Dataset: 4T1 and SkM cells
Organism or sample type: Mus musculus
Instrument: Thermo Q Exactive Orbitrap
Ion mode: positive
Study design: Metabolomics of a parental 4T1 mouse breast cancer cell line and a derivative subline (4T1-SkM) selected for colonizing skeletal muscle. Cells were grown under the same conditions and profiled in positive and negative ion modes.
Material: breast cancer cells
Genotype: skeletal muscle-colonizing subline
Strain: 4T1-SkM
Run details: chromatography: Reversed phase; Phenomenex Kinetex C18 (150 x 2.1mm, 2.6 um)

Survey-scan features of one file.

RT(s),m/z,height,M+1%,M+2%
230,195.020,6.1e5,-,-
230,225.138,6.1e5,-,-
230,166.004,5.1e5,-,-
230,117.024,4.6e5,-,-
230,131.035,4.6e5,-,-
230,161.494,5.5e5,34,-
231,89.507,1.7e7,-,-
231,178.991,1.5e6,-,-
231,166.991,1.2e6,-,-
231,84.057,1.0e6,-,-
231,90.008,9.5e5,-,-
231,449.148,4.8e5,-,-
231,193.504,4.6e5,-,-
231,216.981,4.6e5,-,-
231,68.993,1.3e6,-,-
231,165.983,1.0e6,-,-
231,266.938,1.3e6,-,-
232,90.008,9.0e5,-,-
232,280.915,8.7e5,-,-
232,194.096,4.7e5,-,-
233,89.009,4.9e5,-,-
234,89.507,1.9e7,-,-
234,68.993,1.3e6,-,-
234,88.509,1.0e6,-,-
234,131.035,6.0e5,-,-
234,282.910,7.2e6,-,-
234,132.102,1.2e6,-,-
235,215.979,2.3e6,-,-
235,129.536,4.7e5,-,-
235,172.956,9.5e6,4,28
235,213.983,8.6e6,-,-
235,90.507,1.6e6,-,-
235,131.929,4.7e5,-,-
235,170.961,6.2e5,-,-
235,241.883,6.2e5,-,-
236,130.533,7.7e6,-,-
236,211.987,4.8e5,-,-
236,72.937,4.5e5,-,-
236,88.509,1.5e6,-,-
236,283.910,1.0e6,-,-
